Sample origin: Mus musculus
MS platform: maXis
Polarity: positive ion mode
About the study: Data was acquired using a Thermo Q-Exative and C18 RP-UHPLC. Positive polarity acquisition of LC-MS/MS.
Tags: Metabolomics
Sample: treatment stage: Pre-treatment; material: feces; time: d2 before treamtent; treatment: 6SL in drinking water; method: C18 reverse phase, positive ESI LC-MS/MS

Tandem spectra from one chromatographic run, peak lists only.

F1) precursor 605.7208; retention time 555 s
87.0431 <103>  117.0909 <169>  162.8979 <129>  240.8872 <94>  259.7231 <92>  331.2006 <92>  374.2258 <115>  378.2011 <87>
445.2753 <100>  447.2893 <90>  468.7662 <86>  490.3090 <117>  503.3135 <119>  549.3526 <96>  564.3704 <165>  571.8301 <92>
601.7025 <90>  605.7194 <999>

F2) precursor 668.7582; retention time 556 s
311.2843 <54>  316.1786 <54>  359.2462 <47>  389.2476 <48>  393.2790 <42>  438.2831 <61>  447.7537 <55>  476.7661 <58>
479.2762 <53>  491.3031 <45>  532.3391 <47>  534.3027 <43>  563.3466 <64>  620.6523 <44>  651.3958 <42>  652.4155 <46>
666.7449 <64>  668.7565 <999>

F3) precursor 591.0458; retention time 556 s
103.0370 <73>  123.1033 <60>  290.1284 <55>  314.2057 <55>  352.2086 <55>  354.7053 <53>  371.2306 <63>  390.2492 <59>
393.8903 <113>  403.1885 <59>  503.3117 <54>  505.3410 <61>  518.8401 <59>  568.6827 <54>  588.3690 <60>  588.8578 <67>
589.4051 <101>  591.0441 <999>

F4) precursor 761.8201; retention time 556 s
117.0907 <56>  421.2275 <38>  491.7957 <42>  510.2924 <39>  565.3391 <41>  698.4178 <63>  707.4625 <50>  728.4820 <41>
757.5194 <39>  758.0017 <505>  758.5048 <618>  758.8025 <60>  759.0070 <211>  759.1043 <66>  759.5059 <142>  759.7988 <46>
760.0236 <43>  761.8161 <999>

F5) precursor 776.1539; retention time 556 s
117.0856 <85>  156.1003 <62>  175.1301 <72>  361.2158 <60>  446.2784 <60>  463.2261 <67>  551.3306 <67>  607.3851 <76>
665.4185 <67>  677.4010 <60>  716.7958 <90>  722.4332 <75>  723.4859 <62>  732.7979 <74>  765.5326 <64>  772.1581 <67>
774.4841 <77>  776.1570 <999>

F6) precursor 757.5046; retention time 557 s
99.0802 <18>  117.0888 <18>  151.0824 <12>  175.1298 <22>  186.1204 <13>  233.1723 <12>  389.2479 <21>  447.2829 <28>
477.2614 <12>  505.3238 <16>  520.8145 <11>  548.3568 <12>  563.3669 <13>  637.4129 <11>  715.0862 <12>  732.8048 <11>
755.4551 <11>  757.5059 <999>

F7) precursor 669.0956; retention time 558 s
87.0397 <60>  101.0953 <37>  117.0888 <50>  133.0830 <59>  317.1781 <52>  319.1665 <50>  393.2025 <40>  402.2658 <51>
411.2430 <37>  424.2505 <51>  447.2895 <40>  467.3011 <36>  476.2809 <36>  495.2595 <39>  634.3985 <53>  666.4041 <47>
667.3928 <114>  669.0955 <999>

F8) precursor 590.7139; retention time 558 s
90.9042 <107>  100.0248 <109>  115.0728 <157>  144.0722 <104>  166.0785 <101>  184.8875 <107>  299.1202 <101>  328.2033 <104>
389.2458 <387>  418.2405 <107>  446.2798 <121>  458.2950 <123>  489.3250 <104>  505.3233 <102>  514.1613 <105>  588.1281 <195>
588.3649 <123>  590.7126 <999>

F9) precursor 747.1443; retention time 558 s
117.0893 <146>  175.1292 <71>  177.1093 <64>  233.1727 <74>  255.1512 <80>  331.2013 <68>  389.2423 <164>  447.2831 <92>
448.2871 <100>  505.3242 <118>  563.3650 <146>  621.4069 <109>  622.4055 <62>  679.4478 <98>  688.1221 <63>  737.4968 <63>
744.4539 <51>  747.1421 <999>

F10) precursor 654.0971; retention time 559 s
117.0897 <68>  284.8166 <48>  322.1930 <50>  388.2447 <63>  393.2045 <63>  409.2612 <56>  433.2764 <52>  447.2590 <51>
451.2562 <70>  476.2952 <53>  534.8275 <52>  563.3859 <52>  582.3503 <48>  639.3862 <50>  644.4000 <51>  651.4241 <75>
652.4092 <59>  654.0947 <999>

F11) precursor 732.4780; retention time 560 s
99.0789 <24>  117.0886 <35>  177.1117 <26>  345.6972 <27>  396.2448 <23>  410.7586 <20>  418.2353 <24>  419.2590 <26>
476.7899 <24>  498.3097 <32>  505.3109 <32>  556.8410 <21>  678.7617 <32>  685.4146 <23>  712.4743 <21>  728.4861 <21>
729.7839 <30>  732.4775 <999>

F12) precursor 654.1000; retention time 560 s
177.1217 <43>  389.2477 <59>  395.2425 <34>  402.2617 <32>  407.2272 <30>  425.7642 <32>  447.2888 <44>  451.2511 <52>
453.7743 <34>  483.2879 <31>  505.3248 <37>  506.3408 <40>  537.3196 <36>  563.3671 <37>  621.3965 <39>  649.4841 <45>
651.7535 <36>  654.0970 <999>

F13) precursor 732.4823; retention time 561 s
87.0445 <33>  115.0764 <45>  117.0902 <29>  133.0853 <49>  177.1117 <31>  373.7374 <32>  389.2318 <35>  435.2609 <37>
463.2801 <31>  541.8496 <38>  549.8334 <28>  639.3959 <36>  665.4178 <32>  672.7802 <31>  711.4654 <29>  716.2065 <39>
730.1170 <31>  732.4821 <999>

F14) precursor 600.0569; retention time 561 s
103.0411 <153>  115.0778 <160>  136.0666 <151>  158.9638 <134>  172.0990 <123>  186.1188 <121>  219.1626 <129>  389.2451 <149>
397.2431 <139>  481.2753 <118>  506.4236 <119>  522.3278 <139>  526.3382 <129>  551.3448 <195>  557.3828 <160>  580.7130 <139>
593.3686 <121>  600.0562 <999>

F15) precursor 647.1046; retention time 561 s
117.0904 <453>  166.0906 <650>  313.1972 <381>  342.2200 <518>  349.1883 <473>  371.2424 <381>  387.2397 <445>  389.2487 <638>
409.2697 <413>  418.2501 <401>  425.2557 <425>  523.3107 <473>  563.3801 <437>  607.3727 <401>  625.0775 <943>  639.3954 <453>
640.4028 <401>  644.4211 <999>

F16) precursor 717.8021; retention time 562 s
87.0458 <39>  89.0610 <38>  99.0799 <46>  117.0892 <44>  133.0847 <31>  166.0883 <31>  177.1119 <42>  349.1828 <39>
365.2299 <32>  432.2628 <34>  433.2706 <32>  469.2673 <33>  491.7968 <41>  535.3406 <40>  715.1169 <40>  715.7845 <31>
716.1450 <36>  717.8047 <999>

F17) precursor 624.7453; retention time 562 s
393.9682 <45>  455.9870 <43>  475.9937 <42>  477.9894 <44>  540.0041 <124>  558.0150 <35>  622.0276 <999>  623.0291 <204>
624.7424 <192>

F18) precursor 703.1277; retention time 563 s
87.0426 <43>  99.0811 <45>  103.0407 <42>  117.0927 <48>  133.0846 <58>  233.1710 <50>  393.2043 <38>  423.7646 <38>
439.2738 <49>  439.7761 <42>  476.2937 <43>  505.3251 <60>  523.3091 <43>  654.4370 <54>  695.4492 <41>  700.4354 <64>
700.7795 <65>  703.1266 <999>

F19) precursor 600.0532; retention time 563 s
175.1354 <147>  217.8392 <116>  328.1975 <107>  330.2528 <103>  374.7241 <143>  381.7256 <126>  385.2241 <129>  388.2473 <108>
419.2213 <238>  433.2722 <122>  448.2893 <116>  468.3002 <104>  477.2773 <175>  515.3494 <108>  554.0912 <122>  590.6596 <115>
598.3571 <132>  600.0555 <999>

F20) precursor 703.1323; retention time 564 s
144.0796 <27>  157.1225 <31>  175.1348 <37>  177.1128 <31>  389.2077 <27>  419.2610 <32>  432.2606 <28>  438.2820 <27>
446.2763 <26>  461.2884 <27>  463.2875 <34>  504.3329 <27>  649.4172 <38>  681.4337 <27>  700.4271 <32>  700.7898 <32>
701.4037 <29>  703.1321 <999>

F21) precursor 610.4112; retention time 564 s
89.0569 <83>  99.0805 <104>  137.1030 <63>  205.1474 <60>  389.2231 <93>  390.2447 <71>  417.9110 <69>  421.9195 <65>
435.2508 <60>  453.2836 <66>  475.3069 <82>  477.2974 <83>  498.3026 <65>  521.3314 <85>  553.3080 <72>  565.3504 <71>
608.0373 <63>  610.4048 <999>

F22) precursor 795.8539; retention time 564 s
117.0895 <74>  151.0827 <77>  175.1346 <68>  233.1755 <58>  313.2021 <49>  433.2744 <78>  505.3349 <57>  549.3608 <51>
607.4199 <50>  723.4749 <67>  741.4720 <104>  741.8130 <60>  783.5182 <50>  793.1748 <63>  793.5256 <84>  793.9085 <50>
794.0217 <71>  795.8553 <999>

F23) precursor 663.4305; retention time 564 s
103.0385 <122>  144.0755 <132>  175.1361 <119>  371.2365 <138>  380.2517 <92>  389.2560 <164>  411.2445 <97>  434.2420 <101>
445.2738 <101>  454.2833 <114>  505.3034 <93>  526.3301 <103>  568.8640 <97>  639.7611 <95>  640.0742 <115>  644.4137 <144>
661.4468 <185>  663.4285 <999>

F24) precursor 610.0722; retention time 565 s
97.0644 <82>  115.0750 <98>  117.0882 <63>  157.1202 <61>  388.2430 <48>  389.2250 <50>  391.2245 <60>  410.7610 <51>
435.2569 <55>  447.2895 <58>  449.2921 <51>  462.2663 <60>  533.3549 <65>  540.8322 <59>  563.3746 <48>  591.8998 <49>
608.3845 <60>  610.0707 <999>

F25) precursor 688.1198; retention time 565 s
115.0758 <28>  133.0841 <43>  157.1284 <35>  165.0990 <23>  177.1092 <25>  197.1104 <37>  347.2048 <27>  387.2404 <27>
447.7628 <27>  535.3696 <24>  541.3366 <29>  581.3577 <28>  596.3820 <29>  621.4041 <23>  681.4332 <23>  684.7663 <38>
685.7640 <37>  688.1185 <999>

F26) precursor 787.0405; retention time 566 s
87.0449 <28>  117.0919 <27>  157.1069 <25>  186.1227 <20>  233.1764 <28>  291.2155 <17>  389.2556 <32>  503.3189 <18>
505.3310 <52>  563.3756 <32>  621.4191 <21>  726.1363 <18>  732.4770 <19>  766.5059 <21>  766.8374 <27>  785.4268 <19>
785.5138 <35>  787.0399 <999>

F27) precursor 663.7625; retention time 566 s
117.0920 <94>  133.0855 <102>  158.9653 <113>  184.8889 <138>  345.1888 <108>  377.1812 <112>  424.2712 <131>  432.2784 <116>
446.7806 <117>  467.3006 <99>  490.3047 <117>  505.3354 <123>  615.6434 <96>  660.9195 <133>  661.1670 <217>  661.4280 <104>
661.4678 <173>  663.7626 <999>

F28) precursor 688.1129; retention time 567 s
117.0922 <28>  133.0835 <29>  175.1358 <28>  197.1113 <29>  255.2073 <30>  353.1942 <34>  402.2546 <30>  411.7508 <27>
418.2493 <26>  447.2864 <27>  548.8589 <29>  563.3619 <28>  603.3984 <28>  614.8960 <30>  685.7551 <43>  686.0825 <28>
686.4255 <31>  688.1118 <999>

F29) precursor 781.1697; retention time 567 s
117.0872 <61>  144.0762 <82>  233.1700 <58>  361.1996 <59>  363.1926 <40>  389.2467 <78>  393.2048 <51>  433.2805 <44>
447.2855 <87>  505.3251 <100>  563.3718 <92>  679.4476 <87>  726.7957 <58>  727.4671 <53>  737.4966 <48>  779.0091 <48>
779.5179 <44>  781.1722 <999>

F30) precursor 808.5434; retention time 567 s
131.0433 <27>  175.1344 <45>  186.1194 <35>  505.3267 <35>  717.7933 <34>  751.1599 <37>  751.4829 <32>  751.8168 <45>
752.1470 <27>  766.1670 <39>  766.4954 <34>  766.8248 <35>  804.8337 <35>  804.8513 <34>  805.1868 <73>  805.5256 <39>
805.8392 <57>  808.5406 <999>

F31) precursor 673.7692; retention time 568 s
108.0834 <30>  115.0745 <29>  117.0882 <31>  133.0842 <43>  151.0791 <26>  177.1121 <28>  255.1582 <26>  349.1895 <25>
425.2562 <28>  429.2766 <29>  446.2693 <28>  447.2663 <27>  482.2903 <27>  509.2812 <25>  671.9184 <32>  672.0695 <27>
672.1712 <34>  673.7690 <999>

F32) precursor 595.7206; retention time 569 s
79.0633 <31>  184.8856 <32>  197.1090 <31>  233.1691 <47>  255.1579 <30>  311.2607 <30>  311.2922 <40>  329.1844 <42>
347.1963 <35>  359.7410 <30>  389.2396 <42>  447.2788 <54>  519.3054 <30>  561.3486 <30>  563.3701 <33>  581.6041 <32>
593.3623 <34>  595.7194 <999>

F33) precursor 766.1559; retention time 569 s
99.0789 <64>  117.0893 <75>  133.0835 <84>  144.0745 <78>  175.1291 <88>  331.1784 <61>  381.2276 <50>  433.2538 <52>
505.3173 <64>  707.1338 <56>  712.1110 <50>  712.4537 <67>  712.7880 <52>  717.7921 <55>  718.4890 <55>  719.7703 <58>
764.1244 <50>  766.1550 <999>

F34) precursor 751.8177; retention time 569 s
115.0722 <45>  117.0881 <25>  144.0735 <25>  146.0883 <36>  157.1163 <42>  177.1142 <34>  188.1019 <25>  233.1743 <24>
446.2749 <25>  475.2891 <24>  533.3226 <31>  623.3818 <26>  667.4163 <24>  697.4370 <25>  732.4761 <29>  748.8063 <26>
749.4725 <26>  751.8128 <999>

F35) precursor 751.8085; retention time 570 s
89.0547 <28>  99.0782 <25>  117.0873 <29>  157.1195 <30>  177.1049 <26>  289.1589 <30>  419.2514 <31>  483.2974 <28>
483.7894 <33>  505.3187 <29>  593.3616 <28>  673.7642 <27>  692.7770 <31>  697.7556 <45>  719.4499 <25>  739.4605 <26>
748.7831 <28>  751.8087 <999>

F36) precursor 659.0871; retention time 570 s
87.0406 <29>  115.0708 <34>  117.0882 <31>  233.1750 <28>  234.1700 <25>  366.2216 <42>  389.2368 <38>  409.7558 <28>
424.2570 <36>  454.2750 <34>  482.3141 <37>  505.3141 <30>  535.3267 <42>  590.8542 <27>  639.3779 <32>  656.8997 <27>
657.4108 <37>  659.0856 <999>

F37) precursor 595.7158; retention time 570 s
117.0578 <48>  158.9586 <46>  191.1248 <43>  274.1669 <42>  311.2858 <52>  313.1861 <84>  313.6965 <40>  342.2090 <45>
359.7112 <40>  371.2320 <45>  389.2364 <57>  446.2715 <40>  447.2829 <98>  449.2495 <60>  463.2749 <78>  545.3449 <40>
563.3693 <47>  595.7127 <999>

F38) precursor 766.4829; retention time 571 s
117.0864 <50>  144.0720 <57>  157.1150 <56>  188.0958 <56>  375.2174 <49>  459.2569 <39>  556.3405 <45>  598.3726 <41>
688.1020 <50>  706.7941 <40>  707.1314 <50>  707.4556 <44>  712.4403 <63>  722.1334 <45>  751.4728 <62>  764.1387 <48>
764.8107 <45>  766.4821 <999>

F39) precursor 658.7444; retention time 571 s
115.0690 <29>  117.0857 <43>  133.0787 <32>  175.1254 <38>  177.1001 <27>  306.1901 <27>  313.1876 <34>  361.2073 <27>
367.2079 <34>  389.2351 <28>  411.2520 <28>  447.2711 <35>  505.3117 <32>  570.3371 <29>  621.4023 <28>  632.4056 <33>
638.8778 <31>  658.7420 <999>

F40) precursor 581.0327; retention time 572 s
117.0880 <56>  142.9426 <50>  155.0287 <51>  161.0159 <50>  184.8824 <51>  233.1650 <75>  276.9785 <47>  342.2086 <81>
380.2333 <48>  389.2380 <63>  433.2680 <51>  447.2734 <112>  453.2621 <55>  482.2982 <58>  506.3234 <55>  535.3225 <85>
579.3239 <188>  581.0303 <999>

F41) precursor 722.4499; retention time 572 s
115.0720 <55>  157.1168 <27>  184.8832 <30>  328.1826 <29>  353.1854 <27>  391.2182 <27>  401.2314 <26>  419.2315 <34>
447.7558 <28>  476.2757 <26>  490.2959 <36>  673.4139 <28>  674.0802 <31>  719.4182 <41>  719.4509 <30>  720.1027 <28>
720.6962 <28>  722.4490 <999>

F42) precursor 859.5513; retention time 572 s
117.0853 <30>  175.1217 <30>  233.1704 <26>  284.8021 <27>  361.2079 <25>  402.2315 <25>  447.2800 <33>  505.3146 <34>
536.3397 <29>  679.4271 <25>  710.4398 <39>  766.9764 <26>  800.4695 <40>  814.8384 <35>  815.1710 <45>  815.5140 <55>
851.6697 <25>  859.5502 <999>

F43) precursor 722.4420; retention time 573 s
117.0856 <24>  133.0810 <56>  173.0857 <27>  274.1642 <27>  361.2002 <25>  405.2287 <27>  417.2371 <27>  461.2655 <27>
463.2689 <27>  490.2849 <32>  495.8037 <26>  512.3005 <38>  667.4313 <23>  668.4008 <23>  674.0830 <23>  719.7623 <23>
720.1052 <25>  722.4416 <999>

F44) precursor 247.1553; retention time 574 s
92.0439 <56>  106.0811 <74>  107.0559 <159>  107.0738 <93>  124.0807 <999>  125.0617 <55>  125.0836 <88>  148.0776 <326>
149.9557 <79>  150.0263 <56>  162.0351 <85>  164.0785 <53>  165.1045 <98>  167.0893 <91>  174.0573 <90>  189.1054 <96>
219.1078 <61>  226.2118 <75>

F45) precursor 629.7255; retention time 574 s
117.0864 <54>  175.1272 <69>  186.1136 <71>  313.1829 <68>  376.2213 <56>  380.7180 <56>  389.2346 <51>  405.2258 <64>
410.2299 <64>  447.2839 <55>  482.2933 <57>  546.3403 <58>  563.3444 <48>  584.3505 <52>  623.3794 <47>  627.8809 <118>
628.1218 <190>  629.7198 <999>

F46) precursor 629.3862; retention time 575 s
89.0546 <35>  117.0842 <65>  371.2201 <46>  375.2149 <29>  389.2285 <41>  402.2381 <43>  435.2348 <35>  438.2624 <29>
447.2620 <52>  448.2740 <29>  460.2856 <29>  487.3027 <27>  505.3050 <37>  563.3506 <42>  610.3644 <33>  621.3750 <31>
627.8698 <102>  629.3843 <999>

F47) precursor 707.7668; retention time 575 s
99.0737 <25>  115.0703 <42>  117.0834 <21>  131.0651 <23>  139.0674 <22>  175.1250 <24>  255.1399 <30>  447.2744 <22>
461.2642 <22>  475.2897 <21>  658.7490 <24>  659.0634 <26>  659.7325 <21>  705.0899 <30>  705.7283 <26>  705.7803 <21>
706.0487 <20>  707.7654 <999>

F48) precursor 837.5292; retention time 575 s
99.0754 <23>  115.0690 <25>  175.1264 <45>  186.1145 <32>  273.1644 <21>  319.1978 <20>  380.2096 <21>  389.2253 <24>
409.2417 <21>  447.2666 <21>  467.7822 <25>  496.3012 <27>  554.3319 <21>  723.4454 <22>  785.4611 <30>  815.1457 <29>
815.4933 <23>  837.5298 <999>

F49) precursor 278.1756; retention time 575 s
91.0496 <317>  105.0630 <555>  117.0643 <539>  118.0646 <185>  149.0170 <474>  155.0756 <447>  178.0681 <447>  179.0760 <410>
191.0751 <999>  192.0799 <187>  203.0742 <459>  204.0826 <239>  205.0921 <610>  218.0991 <827>  231.1057 <217>  233.1208 <413>
234.1232 <259>  278.1779 <311>

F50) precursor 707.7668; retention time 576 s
89.0552 <23>  99.0741 <25>  133.0787 <21>  255.1441 <24>  313.1784 <22>  347.1882 <22>  353.1893 <21>  377.1898 <27>
380.2216 <18>  391.2069 <21>  403.2290 <18>  476.2603 <23>  512.2960 <17>  576.3465 <17>  665.4062 <19>  705.0637 <18>
705.7137 <21>  707.7645 <999>

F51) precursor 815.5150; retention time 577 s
117.0831 <31>  175.1199 <17>  186.1131 <18>  233.1650 <18>  371.2274 <16>  389.2295 <24>  441.2477 <16>  447.2665 <19>
505.3148 <20>  563.3400 <16>  564.3516 <16>  621.3902 <18>  679.4222 <17>  680.4299 <16>  737.4591 <23>  771.4803 <18>
813.2001 <16>  815.5164 <999>

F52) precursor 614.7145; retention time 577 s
88.0504 <38>  89.0587 <34>  108.0782 <47>  115.0681 <34>  117.0839 <63>  175.1262 <34>  313.1771 <55>  373.1995 <36>
380.2305 <48>  389.2313 <51>  417.2324 <42>  433.2515 <56>  467.2856 <56>  503.2977 <35>  505.3054 <66>  519.2858 <47>
564.3475 <34>  614.7123 <999>

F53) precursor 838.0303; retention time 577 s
117.0873 <37>  157.1084 <36>  175.1207 <30>  438.2642 <42>  438.7791 <27>  447.2715 <40>  467.2784 <32>  505.3034 <31>
642.4008 <35>  737.4689 <28>  785.4749 <35>  785.8169 <61>  786.0665 <24>  786.1451 <29>  786.4773 <25>  815.1630 <27>
836.5132 <55>  838.0305 <999>

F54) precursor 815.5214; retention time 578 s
99.0741 <9>  117.0872 <21>  157.0933 <15>  186.1133 <11>  206.1335 <10>  233.1643 <12>  313.1842 <11>  389.2340 <24>
447.2701 <23>  505.3122 <16>  563.3499 <24>  621.3948 <10>  679.4336 <13>  770.8054 <20>  771.1371 <17>  771.4719 <11>
795.5016 <17>  815.5231 <999>

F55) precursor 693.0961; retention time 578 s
115.0687 <19>  117.0839 <23>  133.0804 <27>  179.1060 <18>  285.1562 <17>  388.2077 <23>  419.2470 <21>  446.2547 <17>
447.2656 <33>  479.2615 <18>  563.3600 <19>  637.3696 <21>  639.3623 <19>  690.4357 <25>  690.6180 <17>  690.7462 <24>
691.2540 <21>  693.0948 <999>

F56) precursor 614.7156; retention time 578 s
117.0878 <43>  157.1153 <31>  233.1683 <28>  313.1826 <26>  361.2092 <32>  373.1981 <38>  380.2245 <28>  388.2306 <37>
389.2301 <38>  447.2722 <37>  448.2752 <36>  463.2680 <23>  504.3104 <26>  505.3142 <39>  525.3499 <28>  563.3627 <27>
612.8732 <23>  614.7147 <999>

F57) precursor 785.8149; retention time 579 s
144.0708 <114>  419.2271 <39>  439.2568 <37>  477.2736 <34>  484.2675 <41>  512.2897 <47>  606.3453 <36>  694.1045 <44>
707.7855 <38>  727.4361 <36>  731.7516 <41>  732.4525 <42>  737.4589 <46>  739.4476 <41>  753.4575 <38>  769.4573 <40>
783.4530 <48>  785.8170 <999>

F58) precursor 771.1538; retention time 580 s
117.0866 <28>  133.0804 <37>  151.0810 <25>  388.2223 <25>  419.2438 <44>  498.3012 <37>  505.3024 <33>  518.8043 <33>
527.3138 <30>  549.3356 <26>  549.8360 <29>  639.3750 <27>  693.1683 <35>  722.1223 <32>  767.4934 <27>  768.4890 <27>
769.5089 <27>  771.1539 <999>

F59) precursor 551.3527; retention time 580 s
134.0273 <77>  139.0693 <72>  162.9963 <73>  184.8852 <106>  186.8938 <82>  211.0831 <85>  220.9965 <68>  245.1431 <86>
275.1317 <72>  333.1746 <68>  342.2121 <78>  389.2489 <90>  410.2451 <68>  438.7529 <85>  447.2931 <89>  467.2856 <75>
467.7729 <71>  551.3539 <999>

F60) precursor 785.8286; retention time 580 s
99.0772 <49>  115.0735 <35>  133.0818 <38>  134.0827 <46>  233.1668 <35>  389.2178 <41>  441.2453 <40>  483.2785 <44>
667.3990 <35>  685.3814 <37>  693.1160 <39>  709.4451 <39>  732.1342 <48>  737.4810 <55>  745.2021 <47>  782.7982 <67>
783.4937 <34>  785.8292 <999>

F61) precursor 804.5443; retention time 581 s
115.0719 <490>  117.0883 <472>  313.1900 <430>  331.2010 <350>  371.2250 <352>  389.2418 <769>  447.2807 <999>  505.3187 <828>
563.3604 <992>  621.4008 <598>  679.4400 <769>  737.4800 <616>  738.4892 <381>  756.4813 <560>  756.8152 <359>  795.5231 <620>
796.5302 <392>  801.1680 <459>

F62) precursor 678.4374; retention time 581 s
99.0777 <22>  117.0892 <32>  175.1292 <25>  233.1708 <27>  331.2004 <26>  371.2300 <19>  375.2314 <21>  403.2360 <24>
425.2642 <19>  431.2545 <18>  432.2542 <22>  447.2824 <26>  563.3597 <24>  570.8629 <21>  649.4188 <18>  675.4376 <19>
675.9253 <19>  678.4356 <999>

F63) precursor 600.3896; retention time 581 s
99.0789 <21>  116.0732 <21>  217.1786 <27>  313.1968 <25>  331.1958 <35>  347.1916 <25>  362.2189 <25>  395.2374 <28>
424.7676 <39>  439.2683 <29>  447.2787 <35>  448.2825 <23>  463.2756 <45>  505.3239 <35>  512.6810 <22>  593.3726 <26>
598.8823 <23>  600.3883 <999>

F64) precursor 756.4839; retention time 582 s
99.0778 <30>  133.0828 <19>  157.1149 <20>  172.1004 <21>  261.1244 <21>  389.2436 <26>  462.2733 <22>  497.3033 <19>
534.3209 <27>  556.3404 <20>  692.7903 <19>  707.7980 <22>  708.4496 <27>  712.4373 <24>  739.4632 <20>  753.4594 <21>
754.4156 <18>  756.4822 <999>

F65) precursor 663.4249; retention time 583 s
233.1718 <17>  303.1879 <18>  313.1915 <22>  371.7277 <17>  373.2128 <17>  377.2097 <17>  389.2437 <30>  391.2132 <23>
432.2534 <18>  433.2675 <31>  447.2807 <16>  505.3242 <34>  549.3382 <18>  621.4008 <23>  629.7291 <16>  631.6492 <18>
642.9055 <26>  663.4228 <999>

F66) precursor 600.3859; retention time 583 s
103.0686 <37>  117.0879 <43>  144.0683 <35>  158.9580 <41>  371.2317 <35>  389.2413 <47>  395.2413 <51>  409.2574 <38>
424.2521 <93>  453.2871 <29>  475.2821 <29>  482.3157 <30>  505.3140 <36>  547.3415 <30>  584.1419 <35>  593.3627 <42>
598.1097 <39>  600.3848 <999>

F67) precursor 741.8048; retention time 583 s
89.0580 <18>  144.0719 <16>  172.1022 <17>  177.1114 <21>  333.1897 <21>  483.2932 <25>  505.3028 <17>  551.3260 <16>
592.3653 <20>  593.3644 <17>  649.4057 <20>  692.7687 <19>  693.1117 <30>  693.4409 <17>  695.4418 <17>  712.4442 <18>
722.1182 <26>  741.8037 <999>

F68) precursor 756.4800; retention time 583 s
117.0883 <24>  133.0818 <38>  157.1177 <24>  172.1048 <25>  349.1820 <29>  387.2275 <27>  433.2637 <29>  454.7662 <32>
469.2729 <21>  476.2877 <30>  563.3423 <25>  584.3533 <21>  702.1091 <23>  702.7644 <27>  712.4479 <33>  723.4518 <21>
754.4671 <21>  756.4801 <999>

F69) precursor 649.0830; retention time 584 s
108.0842 <65>  175.1275 <54>  197.1042 <29>  366.2205 <35>  389.2368 <34>  391.2153 <28>  410.7467 <31>  447.2835 <33>
467.2971 <31>  505.3250 <41>  545.3574 <30>  556.8280 <35>  621.3970 <29>  631.6288 <35>  631.6634 <35>  646.3943 <34>
647.4074 <62>  649.0828 <999>

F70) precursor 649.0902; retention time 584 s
108.0824 <43>  115.0730 <19>  117.0886 <50>  157.1188 <19>  158.1249 <20>  186.1165 <21>  233.1699 <26>  313.1956 <27>
366.7193 <18>  371.2302 <18>  389.2459 <58>  409.7541 <28>  429.2748 <19>  439.2643 <25>  447.2805 <34>  563.3644 <25>
646.4056 <21>  649.0886 <999>

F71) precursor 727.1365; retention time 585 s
115.0705 <18>  117.0893 <22>  157.1175 <15>  381.2316 <17>  424.2607 <18>  460.2850 <16>  491.3026 <17>  497.3197 <22>
504.3272 <15>  505.3213 <15>  621.3967 <15>  651.4146 <16>  678.1038 <26>  678.4362 <29>  678.7747 <16>  724.4615 <15>
725.4284 <21>  727.1370 <999>

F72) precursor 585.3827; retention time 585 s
89.0560 <28>  115.0735 <47>  117.0911 <28>  118.0935 <28>  164.0503 <28>  246.9698 <28>  361.2136 <33>  389.2443 <85>
438.2793 <31>  447.2843 <31>  448.2888 <29>  475.8002 <32>  491.3094 <33>  505.3288 <39>  518.8365 <31>  548.3420 <36>
583.8657 <75>  585.3810 <999>

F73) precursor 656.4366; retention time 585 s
117.0894 <553>  133.0854 <520>  374.2198 <999>  377.2000 <589>  380.2373 <682>  403.2432 <751>  409.2598 <814>  410.2494 <787>
435.2473 <790>  438.7780 <515>  447.2877 <649>  461.2855 <799>  467.2946 <508>  490.3031 <799>  548.3473 <547>  606.8896 <502>
653.7509 <888>  654.0735 <508>

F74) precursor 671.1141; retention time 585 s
117.0863 <456>  215.1443 <393>  313.1887 <385>  367.2119 <442>  389.2404 <374>  396.2305 <732>  409.2576 <404>  438.2726 <508>
447.2853 <581>  454.2740 <500>  467.7905 <453>  503.3103 <399>  505.3275 <833>  648.7473 <459>  649.0951 <429>  649.4234 <470>
653.7629 <565>  668.4107 <999>
